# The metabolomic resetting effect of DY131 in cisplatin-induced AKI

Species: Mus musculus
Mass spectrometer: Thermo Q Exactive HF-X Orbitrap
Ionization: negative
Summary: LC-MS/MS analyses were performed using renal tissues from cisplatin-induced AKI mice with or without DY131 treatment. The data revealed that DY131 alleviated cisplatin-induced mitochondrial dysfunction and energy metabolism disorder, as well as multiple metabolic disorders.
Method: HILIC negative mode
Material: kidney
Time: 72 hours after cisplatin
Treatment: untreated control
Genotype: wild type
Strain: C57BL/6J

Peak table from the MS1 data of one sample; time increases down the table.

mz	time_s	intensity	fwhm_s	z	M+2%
269.211	278	1.8e4	9	-	-
374.992	278	1.8e4	9	-	-
235.973	278	1.5e4	9	-	-
287.005	278	1.3e4	5	-	-
118.040	279	3.3e4	30	-	-
235.181	279	1.4e4	22	-	-
113.023	280	6.6e4	17	-	-
96.008	280	3.3e4	4	-	-
169.097	280	2.6e4	9	-	-
125.899	282	8.4e4	67	-	-
193.071	282	3.1e4	5	-	-
160.060	283	9.7e4	4	-	-
253.092	283	3.6e4	7	-	-
166.050	284	5.6e4	72	-	-
324.094	284	4.1e4	5	-	-
167.012	284	4.1e4	6	-	-
322.060	284	3.5e4	7	-	-
237.973	284	2.6e4	5	-	-
328.981	285	2.4e5	5	-	-
123.901	285	2.3e5	46	-	-
78.958	285	1.6e5	5	-	-
191.019	285	1.4e5	6	-	-
432.090	285	1.4e5	4	-	-
95.951	285	8.7e4	4	-	-
344.955	285	7.0e4	4	-	-
185.056	285	5.1e4	8	-	-
250.964	285	3.7e4	4	-	-
127.896	285	3.6e4	40	-	-
242.078	285	3.1e4	4	-	-
183.015	285	2.6e4	4	-	-
337.115	285	1.5e4	4	-	-
257.114	286	1.4e5	6	-	-
120.037	286	1.2e5	23	-	-
94.979	286	7.6e4	33	-	-
173.985	286	2.7e4	6	-	-
159.065	286	2.1e4	8	-	-
150.041	287	1.4e5	4	-	-
100.003	287	3.9e4	10	-	-
314.172	288	4.1e4	5	-	-
113.034	288	1.7e5	10	-	-
278.088	288	9.5e4	10	-	-
124.039	288	7.8e4	65	-	-
188.092	288	7.7e4	6	-	-
96.008	288	7.2e4	3	-	-
73.028	288	5.4e4	75	-	-
260.077	288	5.3e4	6	-	-
129.679	288	4.2e4	5	-	-
288.076	289	1.4e5	5	-	-
187.097	289	3.9e4	46	-	-
145.049	289	3.6e4	5	-	-
92.024	289	3.4e4	61	-	-
228.063	289	3.4e4	4	-	-
173.081	289	2.7e4	5	-	-
241.217	289	2.4e4	19	-	-
212.090	290	1.4e5	5	-	-
263.106	290	1.1e5	4	-	-
327.192	290	8.0e4	4	-	-
114.018	290	6.1e4	25	-	-
198.089	290	5.9e4	5	-	-
162.055	290	3.1e4	30	-	-
91.028	290	2.8e4	17	-	-
208.118	291	2.1e5	5	-	-
252.145	291	1.0e5	4	-	-
256.235	291	8.0e4	70	-	-
160.923	291	7.6e4	4	-	-
221.066	291	5.0e4	35	-	-
137.035	291	4.7e4	15	-	-
206.154	291	4.3e4	68	-	-
238.129	291	4.0e4	4	-	-
152.034	292	9.0e4	73	-	-
206.911	292	8.7e4	5	-	-
240.160	292	2.2e4	4	-	-
316.116	293	6.9e4	5	-	-
125.034	293	3.8e4	67	-	-
169.061	293	2.5e4	21	-	-
163.024	293	2.4e4	7	-	-
120.011	294	1.8e5	5	-	-
138.019	294	1.2e5	91	-	-
190.995	294	6.0e4	5	-	-
78.958	294	5.8e4	5	-	-
137.023	294	4.8e4	19	-	-
156.066	294	3.1e4	19	-	-
250.963	295	4.7e4	4	-	-
172.060	295	4.2e4	7	-	-
145.007	295	3.7e4	6	-	-
158.909	295	3.4e4	68	-	-
146.024	296	4.4e4	22	-	-
371.058	296	3.6e4	4	-	-
150.055	296	3.5e4	17	-	-
100.003	296	3.2e4	17	-	-
185.081	296	2.6e4	19	-	-
304.097	297	2.0e5	6	-	-
283.078	297	4.0e4	7	-	-
250.145	297	2.3e4	16	-	-
227.201	297	2.1e4	16	-	-
194.045	297	2.0e4	9	-	-
123.901	298	2.3e5	20	-	-
309.170	298	5.5e4	23	-	-
299.006	298	3.0e4	7	-	-
139.025	298	4.1e4	4	-	-
200.092	298	2.7e4	12	-	-
199.169	298	2.0e4	15	-	-
235.181	298	1.7e4	13	-	-
160.060	299	1.6e5	10	-	-
288.076	299	1.1e5	6	-	-
212.090	299	4.2e4	6	-	-
335.120	299	2.0e4	5	-	-
184.061	299	8.0e3	7	-	-
113.023	300	7.8e4	8	-	-
254.015	300	4.4e4	13	-	-
341.083	300	4.1e4	9	-	-
226.083	300	4.0e4	7	-	-
370.080	300	2.0e4	8	-	-
156.990	301	1.8e5	48	-	-
95.024	301	6.0e4	11	-	-
134.864	301	3.1e4	11	-	-
219.977	301	3.1e4	15	-	-
226.996	301	2.3e4	14	-	-
146.965	302	2.1e5	15	-	-
135.030	302	1.4e5	6	-	-
181.047	302	1.3e5	5	-	-
172.957	302	7.2e4	5	-	-
259.130	302	4.5e4	4	-	-
132.867	302	4.0e4	18	-	-
192.958	302	3.6e4	9	-	-
247.040	302	3.1e4	12	-	-
293.176	302	2.1e4	17	-	-
245.042	303	8.5e4	13	-	-
234.975	303	3.3e4	18	-	-
229.118	303	2.3e4	4	-	-
166.983	303	1.4e4	7	-	-
93.033	303	1.2e4	6	-	-
272.062	304	1.5e5	11	-	-
174.991	304	1.1e5	21	-	-
197.042	304	6.8e4	16	-	-
374.991	304	4.8e4	15	-	-
177.039	304	2.4e4	9	-	-
209.066	304	2.1e4	7	-	-
359.014	304	1.9e4	7	-	-
194.081	304	1.7e4	12	-	-
248.973	304	1.3e4	10	-	-
74.024	305	3.2e4	35	-	-
236.077	305	1.5e4	5	-	-
299.073	306	1.0e5	7	-	-
125.899	307	9.6e4	21	-	-
154.036	308	4.0e4	14	-	-
139.025	308	3.8e4	8	-	-
167.118	309	1.4e4	10	-	-
260.088	309	1.3e4	8	-	-
102.018	310	1.7e5	8	-	-
135.049	310	5.6e4	7	-	-
315.080	310	2.4e4	4	-	-
244.067	311	2.0e5	5	-	-
219.044	311	1.6e5	4	-	-
220.995	311	4.4e4	18	-	-
369.121	312	1.9e5	3	-	-
137.034	312	6.6e4	6	-	-
306.033	312	5.3e4	6	-	-
230.046	312	2.0e4	5	-	-
144.029	312	1.8e5	9	-	-
328.106	312	1.1e5	4	-	-
150.041	312	8.6e4	7	-	-
299.005	312	6.9e4	4	-	-
302.073	312	4.3e4	4	-	-
280.236	312	2.6e4	19	-	-
303.232	312	2.3e4	21	-	-
122.975	313	1.7e5	19	-	-
197.092	313	9.1e4	4	-	-
127.014	313	8.5e4	17	-	-
311.077	313	8.4e4	5	-	-
191.019	313	7.5e4	17	-	-
167.012	313	4.3e4	6	-	-
235.973	313	3.2e4	5	-	-
78.958	314	2.4e5	4	-	-
88.003	314	2.1e5	12	-	-
152.995	314	1.9e5	9	-	-
366.108	314	1.7e5	4	-	-
240.080	314	1.4e5	4	-	-
188.055	314	3.0e4	5	-	-
115.039	316	1.5e5	89	-	-
281.996	317	2.2e5	6	-	-
81.952	317	2.1e5	5	-	-
106.980	317	2.1e5	5	-	-
876.091	317	1.6e5	4	-	-
145.049	318	7.3e4	15	-	-
80.964	318	6.8e4	14	-	-
281.248	319	1.6e5	227	-	-
117.018	319	1.5e5	8	-	-
359.050	319	1.4e5	11	-	-
346.990	319	1.1e5	5	-	-
279.233	321	1.5e5	175	-	-
122.975	322	1.3e5	11	-	-
286.024	323	1.3e5	4	-	-
275.031	323	1.3e5	4	-	-
256.235	323	6.4e4	14	-	-
95.013	323	1.6e5	6	-	-
152.034	323	8.6e4	14	-	-
327.181	323	6.6e4	9	-	-
400.078	323	6.0e4	6	-	-
137.023	323	5.7e4	14	-	-
